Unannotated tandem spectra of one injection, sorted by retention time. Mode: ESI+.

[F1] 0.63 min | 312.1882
213.125  100
70.066  14
220.060  13
230.923  12
271.020  12
168.031  11
98.061  11
110.066  10
204.115  9
156.073  9
120.080  8
219.040  8
277.905  8
228.903  7
265.071  7
214.134  7
253.099  7
276.917  7
306.944  7
235.130  6

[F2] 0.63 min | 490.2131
203.103  100
217.086  24
171.074  11
186.082  10
245.070  10
145.047  9
169.099  9
129.063  9
228.016  9
104.052  8
199.065  8
204.102  8
172.079  7
213.091  7
356.143  7
145.101  7
189.101  6
242.115  6
270.144  6
357.131  6
274.135  6
302.128  6
341.196  6
474.186  6
170.203  6
196.064  6
311.202  6
318.145  6
178.058  6
141.113  5
327.109  5
309.989  5
433.008  5
288.128  5

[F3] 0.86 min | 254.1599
195.113  100
167.117  16
196.115  14
254.160  12
125.071  9
234.949  9
98.061  6
122.092  5
194.126  4
154.075  4
168.128  4
126.075  3
197.118  2
123.095  2
239.052  2

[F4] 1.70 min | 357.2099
244.128  100
147.077  39
130.050  25
227.099  16
245.134  12
213.104  10
183.146  9
161.997  9
84.082  9
174.058  9
258.082  9
156.033  8
279.074  8
184.148  8
288.935  8
185.166  8
247.131  8
102.059  7
70.069  7
256.058  7
259.178  7
313.105  7
171.110  7
187.022  6
226.124  6
148.072  6
211.122  6
237.114  6
285.069  6
112.087  6
198.122  6
246.146  6
315.116  6
293.208  5
333.049  5
247.021  5

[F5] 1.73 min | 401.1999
302.134  100
205.080  31
155.081  26
70.064  21
169.135  17
212.096  13
342.137  13
72.084  12
303.128  12
171.110  12
201.085  11
243.050  11
346.122  11
170.053  10
236.114  10
141.128  10
148.049  10
189.094  10
199.101  9
359.144  9
111.077  9
159.089  9
185.023  9
284.134  9
211.104  9
221.101  9
320.114  9
188.070  8
230.110  8
285.123  8
146.055  8
229.134  8
228.103  8
301.142  8
152.062  7
197.127  7

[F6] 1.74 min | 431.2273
188.071  100
217.117  87
332.145  35
86.093  29
146.061  26
70.067  17
169.123  15
189.070  14
132.086  12
185.089  12
235.089  12
197.122  11
199.104  10
318.167  10
152.094  10
187.138  9
218.114  9
177.098  9
140.002  8
155.071  8
157.099  8
98.061  8
130.050  8
138.101  8
170.061  8
142.117  8
219.115  8
351.097  8
116.070  7
314.135  7
183.139  7
282.149  7
240.137  7
245.001  7
329.013  7
204.133  7

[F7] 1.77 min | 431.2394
188.071  100
217.118  62
146.062  45
205.094  15
332.151  13
197.128  12
218.119  12
189.074  12
187.136  12
171.122  11
159.090  11
185.081  9
188.145  9
147.059  9
199.108  8
235.086  8
142.122  7
174.041  7
229.149  7
244.124  6
169.136  6
294.094  6
70.069  6
316.181  6
130.108  6
140.070  6
263.114  6
318.160  6
215.138  5
231.082  5
246.000  5
317.208  5
144.079  5
118.061  5
170.062  5
172.062  5

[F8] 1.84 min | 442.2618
230.113  100
185.165  20
213.087  17
244.129  13
231.108  8
70.066  6
227.099  5
133.055  4
185.107  4
212.100  4
232.112  4
233.075  3
329.181  3
229.151  3
146.063  3
86.095  3
87.101  3
109.072  3
243.090  3
333.062  3
195.083  3
211.149  3
98.068  3
181.056  3
216.097  3
229.954  3
331.164  3
162.095  2
214.162  2
116.071  2
105.068  2
147.073  2
173.124  2
296.109  2
202.129  2
245.133  2

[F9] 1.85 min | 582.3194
129.101  100
215.138  73
582.325  69
351.168  38
465.247  22
343.232  20
240.131  16
239.151  15
130.104  14
169.126  13
225.121  12
257.157  11
368.193  9
565.317  9
222.093  8
241.146  7
136.064  7
223.068  7
85.085  6
245.120  6
564.314  6
229.155  6
244.130  6
252.137  6
350.190  6
256.120  6
263.062  6
379.117  6
367.663  6
547.288  6
148.065  6
183.147  6
496.796  6
171.077  5
372.199  5
526.245  5

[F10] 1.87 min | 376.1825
312.191  100
239.140  92
229.154  45
125.071  38
153.102  38
294.182  37
313.189  21
181.094  19
341.149  17
217.099  14
200.065  13
193.121  13
240.148  13
135.092  13
86.099  11
166.050  9
263.096  9
238.147  9
84.044  8
154.099  8
331.389  8
88.044  8
193.033  7
249.190  7
155.077  7
138.124  7
191.116  7
218.101  7
235.117  7
102.055  7
124.080  7
199.141  7
213.088  7
348.237  7
213.203  6
220.136  6

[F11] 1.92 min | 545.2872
215.140  100
230.115  69
316.185  30
195.075  20
331.161  18
119.081  15
199.113  11
213.086  8
200.101  7
212.105  6
158.086  5
317.185  5
153.104  5
202.114  5
181.093  4
252.094  4
527.271  4
70.066  4
272.165  4
269.129  4
155.087  4
332.154  4
368.140  4
271.111  4
270.111  4
285.145  4
314.130  4
393.246  3
150.049  3
327.077  3
232.106  3
349.177  3
358.131  3
177.065  3
259.107  3
150.972  3

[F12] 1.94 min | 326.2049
213.123  100
183.146  18
87.101  12
214.120  8
229.152  7
86.097  5
190.033  5
70.068  4
215.133  4
199.093  4
145.017  4
146.030  4
170.095  4
147.046  4
69.070  4
94.064  4
166.063  4
251.035  4
116.073  3
107.084  3
197.092  3
282.182  3
130.086  3
241.998  3
249.100  3
146.163  3
211.135  3
98.061  3
167.151  3
230.159  3
324.138  3
129.107  3
71.065  2
126.047  2
192.042  2
261.194  2

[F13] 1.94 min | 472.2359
208.108  100
181.100  49
209.091  47
180.112  44
454.231  43
229.118  43
183.111  29
338.131  20
227.100  16
344.180  16
337.148  13
355.161  12
102.056  10
247.134  10
199.107  9
184.113  8
230.120  8
210.100  7
84.047  7
455.225  6
359.146  6
169.091  6
456.227  5
70.067  5
241.067  5
339.135  5
191.080  5
292.130  5
385.136  5
198.119  5
235.117  5
129.063  4
185.113  4
103.059  4
173.084  4
219.097  4

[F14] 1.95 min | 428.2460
244.130  100
217.119  90
314.174  84
147.073  32
227.103  23
233.069  20
211.147  19
270.108  13
171.102  13
245.129  13
86.099  13
234.072  12
70.069  12
167.074  11
325.153  11
129.107  11
256.110  11
316.181  11
369.144  11
215.155  11
183.152  10
184.149  10
199.109  10
259.107  10
235.185  10
216.097  10
112.074  9
120.087  9
130.056  9
197.137  9
235.078  9
189.129  9
308.040  9
177.099  9
155.151  8
158.094  8

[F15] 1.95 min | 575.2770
428.217  100
331.162  64
217.127  55
226.118  47
245.125  45
120.081  41
216.096  41
429.207  28
234.105  21
70.064  18
195.114  18
218.137  18
575.273  17
244.125  16
313.151  12
440.669  11
341.175  10
475.659  10
144.994  10
332.086  10
157.062  9
169.107  9
372.175  9
281.113  9
332.166  9
483.405  9
102.072  9
338.130  9
430.215  9
268.097  9
130.065  8
466.156  8
150.049  8
188.070  8
213.112  8
345.199  8

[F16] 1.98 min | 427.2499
217.116  100
314.175  89
183.146  39
70.064  34
147.077  33
296.153  28
244.131  25
195.100  21
197.134  20
173.126  19
110.073  17
84.985  16
116.070  16
245.115  14
175.120  14
298.164  14
180.075  13
234.102  13
166.120  12
187.110  12
181.057  12
218.115  12
167.116  11
301.121  11
256.090  11
176.116  11
213.120  11
233.056  10
95.062  10
191.045  10
392.236  10
185.101  10
159.074  9
227.099  9
310.113  9
408.193  9

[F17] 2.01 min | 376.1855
312.194  100
229.153  95
233.130  79
136.076  64
153.097  49
313.195  39
267.133  39
239.136  36
279.135  34
234.133  34
181.096  33
70.071  19
218.075  19
215.143  18
182.077  17
155.084  16
131.019  16
294.183  16
230.155  15
168.197  14
220.144  14
261.120  14
240.129  14
116.068  13
254.155  12
125.071  11
183.153  11
298.097  11
247.076  10
123.031  10
156.081  10
266.152  10
198.104  10
199.089  10
71.070  9
151.081  9

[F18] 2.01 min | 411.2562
213.123  100
214.126  16
171.149  16
116.071  15
72.083  5
244.136  5
70.067  4
172.157  3
398.866  2

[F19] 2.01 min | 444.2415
244.128  100
147.077  32
173.130  26
245.133  24
227.105  20
247.041  13
197.124  13
231.093  13
228.094  12
221.073  12
251.085  11
130.052  10
246.116  10
230.126  9
155.087  8
213.090  8
199.173  8
148.080  8
237.115  7
272.207  7
229.145  7
314.201  7
115.090  7
137.077  7
215.131  7
293.144  7
184.126  6
196.071  6
255.124  6
154.073  6
359.061  6
284.156  6
295.133  6
327.109  6
358.210  6
403.052  6

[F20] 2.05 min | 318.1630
300.168  100
244.165  49
227.118  45
147.113  27
153.101  27
125.069  26
135.092  24
301.165  21
181.103  21
217.131  20
182.099  19
255.111  19
120.086  17
84.082  17
228.119  16
130.087  15
108.075  11
316.215  10
203.124  10
136.079  9
112.081  9
205.091  9
261.122  9
262.060  9
271.094  9
306.096  9
123.116  8
100.073  8
109.018  8
199.127  8
245.159  8
196.145  8
70.072  8
86.093  8
150.018  8
195.107  7

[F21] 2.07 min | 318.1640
300.170  100
244.168  37
227.118  36
217.132  23
84.079  23
147.109  22
153.102  21
125.072  19
181.093  18
301.170  15
255.119  14
199.116  13
130.071  9
120.083  8
283.144  8
198.087  7
98.057  7
203.127  7
254.136  7
124.073  6
302.176  6
209.123  6
110.068  6
316.114  6
165.073  6
218.126  6
245.102  6
114.067  5
187.124  5
267.131  5
201.098  5
228.111  5
135.075  5
270.116  5
126.076  5
272.160  5

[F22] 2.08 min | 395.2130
110.073  100
155.094  88
249.094  87
266.127  81
217.115  42
209.095  26
199.106  25
235.124  19
222.108  17
184.088  17
160.083  16
216.126  15
314.171  15
120.080  15
183.143  15
363.186  15
236.076  14
253.140  14
234.980  13
138.049  13
198.105  13
163.082  12
226.140  12
244.164  12
339.209  12
179.115  12
286.180  12
369.904  12
192.078  11
227.112  11
300.165  11
148.078  11
163.151  11
213.091  11
267.128  11
276.186  11

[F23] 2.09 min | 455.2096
215.140  100
84.047  16
167.083  16
86.099  14
70.068  13
181.105  10
265.134  10
169.136  9
195.070  9
249.100  9
227.113  8
244.162  8
260.166  8
226.122  8
201.094  8
197.122  7
417.747  7
455.212  7
216.145  7
363.168  7
451.223  7
245.126  7
292.125  7
183.104  7
313.129  7
386.225  7
129.095  6
162.997  6
163.062  6
229.147  6
318.123  6
398.154  6
241.077  6
214.083  5
230.110  5
166.120  5

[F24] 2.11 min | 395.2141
266.125  100
110.073  66
155.092  46
249.098  26
156.090  26
217.121  25
199.105  22
211.143  15
246.113  12
248.120  12
203.097  12
165.107  11
129.069  10
235.109  10
363.177  10
268.133  9
345.172  8
226.117  8
322.177  8
70.069  8
147.125  8
245.112  8
166.063  7
98.062  7
346.151  7
267.118  7
276.172  7
238.133  7
289.044  7
314.171  7
183.112  6
229.153  6
328.155  6
195.095  6
272.144  6
112.115  6

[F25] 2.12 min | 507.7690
217.116  100
314.174  58
346.149  41
363.170  38
474.215  33
476.268  23
208.104  20
266.126  19
235.124  18
345.161  17
295.150  16
475.214  16
237.116  16
215.139  15
315.170  15
249.092  14
310.169  14
441.219  14
191.081  12
445.244  12
369.181  12
342.181  12
267.126  11
70.066  11
195.114  11
318.151  11
213.125  11
300.143  11
110.071  10
181.100  10
328.685  10
246.126  10
272.134  9
328.158  9
347.160  9
130.050  9

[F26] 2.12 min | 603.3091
244.129  100
147.077  12
245.131  12
197.131  11
261.125  10
407.194  10
169.135  9
233.128  8
504.238  6
227.104  5
136.079  4
342.178  4
360.192  4
215.138  3
198.132  3
326.172  2
475.175  2
489.245  2
229.145  2

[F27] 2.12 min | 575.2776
428.217  100
217.128  68
331.161  50
245.126  49
120.080  37
229.150  35
215.140  29
234.107  24
429.217  19
332.148  17
226.122  16
116.070  15
216.102  12
218.149  11
286.158  11
230.115  11
244.132  11
460.244  10
137.070  10
249.095  10
305.149  10
323.159  10
359.206  10
104.052  9
253.140  9
268.121  9
126.055  9
86.099  9
315.162  9
138.056  8
198.116  8
98.062  8
298.175  8
314.164  8
227.116  8
257.131  8

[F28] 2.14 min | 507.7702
217.118  100
314.172  66
266.125  40
363.176  40
474.212  38
110.071  29
191.082  27
345.169  26
346.153  25
208.108  18
491.234  18
473.231  16
235.118  15
315.175  14
155.093  12
226.118  11
328.175  11
364.181  11
475.210  11
70.065  10
246.120  10
476.257  10
477.265  10
181.091  10
272.141  10
328.680  10
180.111  9
209.099  9
238.125  9
183.146  9
300.151  9
218.119  8
327.155  8
249.098  7
337.188  7
195.108  6

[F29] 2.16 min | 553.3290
244.128  100
147.077  17
211.144  15
245.131  13
183.152  12
212.140  7
229.151  7
227.109  6
310.220  5
185.154  5
86.099  4
553.330  4
197.128  4
195.112  3
171.099  3
164.081  3
262.154  3
315.162  3
326.207  3
327.173  3
328.182  3
208.105  3
439.266  3
159.074  3
156.066  3
230.114  3
264.129  3
126.055  2
274.156  2
288.102  2
305.194  2
433.686  2
70.062  2
115.083  2
136.064  2
148.034  2

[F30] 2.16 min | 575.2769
217.133  100
428.214  58
331.158  57
226.118  39
245.130  26
244.134  24
429.214  24
195.111  20
350.205  15
234.110  12
120.080  12
314.150  11
229.145  11
332.153  11
376.195  10
227.123  9
212.115  9
233.127  8
84.042  8
131.048  8
328.680  8
185.087  8
273.060  8
198.122  7
453.188  7
215.137  7
121.081  7
282.193  7
98.055  7
354.191  7
415.717  7
451.223  7
211.151  7
150.980  6
261.118  6
343.201  6

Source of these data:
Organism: Pseudomonas aeruginosa
MS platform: microTOF LC
Genotype: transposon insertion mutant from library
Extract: ethyl acetate/methanol
Strain: PA14
Study: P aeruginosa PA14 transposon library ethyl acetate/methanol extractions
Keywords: proteomics
Repository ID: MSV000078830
